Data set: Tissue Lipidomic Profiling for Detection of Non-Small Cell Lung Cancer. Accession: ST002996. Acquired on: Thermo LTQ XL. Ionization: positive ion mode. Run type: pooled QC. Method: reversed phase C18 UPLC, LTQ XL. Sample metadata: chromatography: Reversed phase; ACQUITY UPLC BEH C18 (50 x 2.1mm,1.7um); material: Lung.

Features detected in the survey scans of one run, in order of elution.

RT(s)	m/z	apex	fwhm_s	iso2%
390	280.262	1.9e4	124	-
390	227.163	1.5e4	241	-
390	300.201	8.4e3	50	-
390	1142.367	6.9e3	24	-
395	784.509	4.4e4	19	-
395	794.565	4.2e4	23	-
395	740.555	2.6e4	18	-
395	280.161	1.1e4	47	-
395	74.059	7.4e3	67	-
399	430.378	8.2e4	29	-
399	814.555	7.6e4	22	-
399	852.555	7.3e4	23	18
399	738.524	6.6e4	18	-
399	385.349	3.3e4	170	-
399	810.523	2.6e4	23	-
399	314.267	8.2e3	31	-
399	190.951	6.0e3	46	-
399	54.004	5.1e3	34	-
403	878.571	8.5e4	27	-
403	791.575	2.5e4	16	-
403	772.523	2.1e4	24	-
403	125.106	6.7e3	47	-
403	494.562	6.2e3	31	-
407	198.992	1.1e4	32	-
407	522.595	9.4e3	28	-
407	524.510	7.4e3	58	-
411	760.509	4.5e4	24	-
411	110.059	7.4e3	33	-
411	134.986	5.3e3	28	-
415	770.567	8.4e4	19	-
415	858.597	6.8e4	19	-
415	786.525	2.1e4	16	-
419	298.273	2.8e4	58	-
419	760.200	1.9e4	27	-
419	238.094	6.8e3	15	-
426	766.570	5.4e4	18	-
426	750.560	2.3e4	15	-
426	716.555	9.0e3	32	-
428	706.510	4.6e4	9	-
428	59.059	3.6e4	27	-
430	706.559	6.4e4	14	-
430	703.503	2.4e4	9	-
433	197.121	7.4e4	14	-
433	198.987	4.2e4	18	-
433	175.896	3.9e4	14	-
433	725.552	2.3e4	14	-
433	176.146	1.8e4	9	-
433	54.001	1.8e4	14	-
433	197.202	1.5e4	14	-
435	703.616	5.9e4	14	-
435	703.663	2.8e4	11	-
435	703.651	2.3e4	11	-
435	706.499	2.1e4	11	-
437	703.623	4.9e4	14	-
437	749.528	2.9e4	26	-
437	189.364	1.8e4	18	-
437	189.327	1.7e4	20	-
437	776.577	1.5e4	14	-
437	189.391	1.3e4	9	-
439	764.519	1.0e5	11	-
439	198.980	5.9e4	11	-
439	782.526	5.0e4	14	-
439	429.596	4.4e4	22	-
439	862.622	3.0e4	18	-
439	189.361	2.3e4	18	-
439	189.368	2.0e4	18	-
439	189.357	2.0e4	22	-
439	53.995	1.8e4	25	-
439	189.366	1.6e4	22	-
439	189.334	1.5e4	18	-
439	60.057	1.4e4	22	-
442	197.126	9.1e4	7	-
442	782.543	8.1e4	14	-
442	782.600	7.8e4	19	-
442	54.000	3.3e4	20	-
442	197.045	2.6e4	16	-
442	189.374	2.4e4	18	-
442	189.347	2.2e4	16	-
442	189.353	2.2e4	20	-
442	189.336	2.1e4	18	-
442	189.350	2.1e4	18	-
442	189.377	2.1e4	16	-
442	189.345	1.9e4	18	-
442	54.006	1.8e4	14	-
442	88.439	1.8e4	13	-
442	755.573	1.8e4	18	-
442	524.703	1.7e4	18	-
442	189.359	1.7e4	18	-
442	70.790	1.7e4	24	-
442	189.388	1.6e4	18	-
442	189.342	1.5e4	16	-
442	189.320	1.2e4	27	-
444	198.985	7.7e4	18	-
444	79.075	2.7e4	28	-
444	54.007	2.4e4	26	-
444	283.367	1.9e4	14	-
444	189.381	1.8e4	20	-
444	283.853	1.7e4	36	-
444	189.371	1.6e4	22	-
444	1142.384	1.5e4	21	-
444	65.341	1.4e4	23	-
444	53.508	1.1e4	23	-
446	197.125	1.0e5	25	-
446	790.535	5.2e4	18	-
446	722.508	4.7e4	17	-
446	195.644	2.2e4	15	-
446	189.384	1.5e4	20	-
446	69.641	1.5e4	18	-
450	59.060	4.4e4	18	-
450	174.127	2.0e4	34	-
450	122.125	1.5e4	22	-
451	748.525	7.2e4	13	-
451	782.534	4.7e4	12	-
451	60.412	1.3e4	14	-
451	732.580	9.4e4	13	-
451	732.522	7.6e4	8	-
451	732.589	5.9e4	11	-
451	732.500	3.7e4	5	-
451	732.510	3.1e4	6	-
451	732.484	3.1e4	8	-
453	183.140	2.4e4	7	-
453	244.190	1.3e4	4	-
454	69.044	7.3e4	31	-
454	661.526	3.1e4	6	-
454	754.570	1.8e4	6	-
454	132.101	1.3e4	5	-
455	198.975	2.7e4	6	-
457	774.539	1.9e4	7	-
458	385.349	2.1e4	9	-
458	736.564	1.5e4	7	-
458	816.586	3.5e4	8	-
458	241.645	2.0e4	12	-
459	780.548	3.9e4	18	-
459	58.621	2.6e4	22	-
460	758.447	4.9e4	11	-
460	836.603	4.0e4	12	-
460	758.684	3.7e4	16	-
461	759.514	5.4e4	14	-
461	53.999	3.1e4	15	-
461	78.905	1.5e4	29	-
462	198.986	7.7e4	4	-
462	189.644	7.1e4	15	-
462	70.939	4.0e4	8	-
462	315.616	2.9e4	22	-
462	118.085	2.5e4	8	-
462	320.991	1.6e4	11	-
463	759.536	1.0e5	14	-
463	198.989	3.3e4	3	-
463	1229.795	2.9e4	9	-
463	53.507	1.8e4	17	-
464	758.474	5.3e4	15	-
464	758.704	3.6e4	13	-
464	758.420	3.3e4	6	-
464	241.642	2.6e4	10	-
464	758.653	7.2e4	10	-
464	198.983	7.1e4	22	-
464	759.635	5.0e4	16	-
464	618.602	3.1e4	20	-
464	758.409	2.8e4	12	-
464	198.993	2.4e4	18	-
464	197.206	2.2e4	39	-
465	273.508	7.9e4	15	-
465	758.488	7.4e4	10	-
465	758.677	6.0e4	14	-
465	54.000	3.6e4	7	-
465	189.895	3.3e4	16	-
465	69.641	2.3e4	18	-
466	429.586	5.5e4	37	-
466	762.578	4.9e4	13	-
466	795.919	2.5e4	15	-
466	70.790	2.5e4	34	-
466	53.994	2.1e4	12	-
466	53.513	1.9e4	14	-
467	966.565	4.3e4	40	-
467	54.006	2.2e4	11	-
467	60.411	2.0e4	12	-
468	758.503	9.5e4	15	-
468	758.638	7.9e4	16	-
468	758.661	7.1e4	15	-
468	721.555	7.0e4	16	-
468	785.563	5.2e4	12	-
468	785.621	4.8e4	9	-
468	198.976	3.2e4	6	-
468	68.735	2.0e4	43	-
468	190.927	1.9e4	6	-
468	53.513	1.6e4	16	-
468	83.080	1.4e4	13	-
469	758.627	6.1e4	8	-
469	717.588	4.4e4	11	-
469	197.042	2.5e4	7	-
469	197.202	2.5e4	6	-
469	54.009	1.3e4	17	-
470	198.970	1.8e4	8	-
471	429.590	4.6e4	8	-
471	241.644	2.3e4	8	-
471	190.930	1.6e4	6	-
471	53.997	1.2e4	17	-
471	700.569	1.0e5	10	-
471	198.980	5.3e4	7	-
471	196.148	2.4e4	13	-
472	392.286	1.5e4	5	-
472	283.464	1.4e4	8	-
473	784.556	8.9e4	13	-
473	784.537	5.5e4	3	-
473	718.593	2.4e4	11	-
473	315.619	1.8e4	3	-
473	524.535	1.5e4	11	-
474	784.619	9.9e4	11	-
474	784.607	9.8e4	11	-
474	82.281	5.6e4	6	-
474	70.939	3.1e4	10	-
474	784.659	3.1e4	9	-
474	806.567	2.1e4	10	-
474	54.003	2.0e4	10	-
474	59.048	1.5e4	5	-
474	385.348	1.4e4	6	-
475	69.044	7.3e4	18	-
476	690.505	3.6e4	16	-
477	768.588	1.2e4	7	-
477	736.586	1.4e4	6	-
477	53.512	1.1e4	9	-
478	197.206	1.5e4	21	-
478	241.639	1.4e4	5	-
479	242.174	1.6e4	24	-
479	840.573	1.3e4	6	-
479	186.043	1.2e4	7	-
479	85.283	1.1e4	5	-
479	184.073	1.1e4	7	-
479	54.005	1.1e4	7	-
480	85.172	8.2e4	7	-
480	60.080	1.8e4	9	-
480	250.955	1.1e4	13	-
480	176.399	1.0e4	8	-
480	727.570	9.1e3	4	-
480	54.004	8.2e3	8	-
481	797.584	3.4e4	16	-
481	792.550	3.2e4	14	-
481	705.561	3.0e4	7	-
481	705.621	2.8e4	8	-
481	218.138	9.5e3	8	-
481	198.996	8.6e3	5	-
482	78.511	1.0e5	9	-
482	820.609	2.8e4	11	-
482	860.612	1.4e4	10	-
483	130.158	1.7e4	33	-
483	828.557	1.6e4	9	-
483	813.606	1.5e4	5	-
484	90.068	5.7e4	5	-
484	88.075	3.2e4	18	-
484	241.636	1.2e4	4	-
484	190.924	8.5e3	7	-
485	796.581	8.4e4	11	-
485	854.571	6.9e4	18	18
485	705.565	2.9e4	4	-
485	793.553	2.0e4	9	-
485	89.844	2.1e4	10	-
485	692.548	1.4e4	8	-
485	1229.825	1.2e4	6	-
485	506.491	1.2e4	11	-
485	861.617	1.1e4	10	-
486	625.503	9.1e3	10	-
487	343.294	8.3e3	7	-
488	691.544	4.3e4	12	-
488	320.991	9.1e3	9	-
488	54.000	7.9e3	11	-
489	522.597	1.2e4	6	-
490	83.171	6.9e4	9	-
490	54.006	1.3e4	9	-
490	90.054	1.3e4	8	-
491	197.126	7.6e4	7	-
491	766.609	4.4e4	14	-
491	614.177	1.2e4	11	-
492	906.594	7.7e4	18	-
492	197.123	6.7e4	8	-
492	613.186	2.9e4	3	-
492	785.613	2.8e4	24	-
492	392.286	1.6e4	14	-
492	241.630	1.6e4	7	-
492	124.039	1.5e4	13	-
492	60.406	1.3e4	22	-
492	244.190	1.6e4	21	-
492	315.598	1.6e4	9	-
492	191.646	1.5e4	11	-
492	167.012	1.3e4	21	-
493	723.560	2.5e4	13	-
493	282.947	1.4e4	17	-
493	60.401	7.1e3	6	-
494	198.987	3.7e4	11	-
494	67.799	1.7e4	5	-
494	907.595	1.6e4	15	-
494	241.625	1.5e4	7	-
494	788.597	1.3e4	15	-
495	197.045	1.5e4	17	-
495	627.531	1.4e4	10	-
495	53.509	1.2e4	20	-
495	54.008	1.2e4	16	-
496	197.127	6.6e4	4	-
496	80.174	4.0e4	9	-
496	767.542	3.8e4	13	-
496	784.652	2.2e4	10	-
496	198.976	1.9e4	17	-
496	785.560	1.7e4	21	-
496	793.555	1.5e4	5	-
497	787.591	8.9e4	13	-
497	196.148	1.3e4	11	-
498	795.596	2.4e4	8	-
499	775.543	1.0e5	13	-
499	198.982	4.8e4	10	-
499	53.994	1.4e4	13	-
499	682.538	1.2e4	4	-
499	784.609	4.6e4	17	-
499	198.979	2.5e4	13	-
499	280.263	1.4e4	35	-
500	784.621	4.4e4	13	-
500	88.067	4.0e4	9	-
500	784.555	3.6e4	12	-
500	79.615	3.4e4	7	-
500	767.601	3.1e4	12	-
500	749.575	2.3e4	12	-
500	123.055	2.2e4	19	-
500	720.579	2.0e4	12	-
500	54.002	1.6e4	9	-
500	70.790	1.3e4	27	-
500	197.203	1.3e4	11	-
500	524.534	1.2e4	20	-
501	813.608	2.6e4	5	-
502	198.985	5.0e4	25	-
502	429.537	2.7e4	10	-
502	244.190	1.8e4	56	-
502	227.163	1.5e4	15	-
502	241.617	1.5e4	10	-
502	792.561	1.4e4	14	-
502	88.437	1.1e4	23	-
503	69.044	8.4e4	19	-
503	296.257	4.1e4	18	-
503	122.125	2.3e4	17	-
503	392.286	2.2e4	55	-
503	749.614	1.4e4	11	-
503	53.507	1.1e4	8	-
503	190.908	1.1e4	11	-
504	59.048	3.3e4	13	-
504	62.059	2.0e4	19	-
504	69.641	1.3e4	30	-
504	343.294	1.3e4	11	-
505	60.080	2.1e4	22	-
506	82.505	1.1e5	10	-
506	82.953	1.0e5	11	-
506	90.068	5.4e4	10	-
506	82.617	1.7e4	6	-
506	601.489	1.5e4	11	-
506	124.038	1.3e4	17	-
506	65.340	8.1e3	7	-
506	54.000	1.8e4	11	-
506	83.065	1.4e4	7	-
506	338.340	1.2e4	14	-
506	761.576	8.2e3	10	-
507	88.511	2.9e4	6	-
507	195.122	9.5e3	15	-
507	320.991	7.8e3	10	-
508	814.546	3.9e4	20	-
508	298.273	2.4e4	61	-
508	554.512	1.7e4	11	-
508	494.562	1.1e4	6	-
508	198.932	7.5e3	9	-
508	60.397	7.0e3	6	-
509	822.597	4.9e4	12	19
509	577.516	2.0e4	14	-
509	238.094	1.0e4	9	-
509	53.508	8.8e3	8	-
510	764.531	1.3e4	15	-
511	717.559	8.4e4	12	-
511	816.570	3.7e4	17	-
511	601.495	1.5e4	7	-
511	282.142	1.2e4	5	-
511	790.548	1.1e4	7	-
511	53.502	1.0e4	11	-
512	838.555	7.3e4	19	-
512	886.628	3.1e4	14	-
512	105.042	1.5e4	4	-
512	860.612	1.4e4	6	-
512	203.052	1.3e4	16	-
512	800.554	1.1e4	9	-
512	218.138	9.7e3	11	-
513	250.955	1.2e4	6	-
513	572.485	9.5e4	9	-
513	577.472	1.1e4	7	-
514	881.591	4.4e4	20	-
514	429.553	2.5e4	5	-
514	966.489	1.8e4	5	-
515	768.532	1.8e4	10	-
515	743.602	1.7e4	9	-
515	197.044	1.4e4	20	-
515	577.494	1.4e4	11	-
515	59.061	1.3e4	4	-
515	315.591	1.2e4	5	-
515	190.914	8.2e3	6	-
516	197.205	1.4e4	14	-
516	103.130	1.4e4	41	-
516	838.622	1.2e4	13	-
516	60.407	7.5e3	8	-
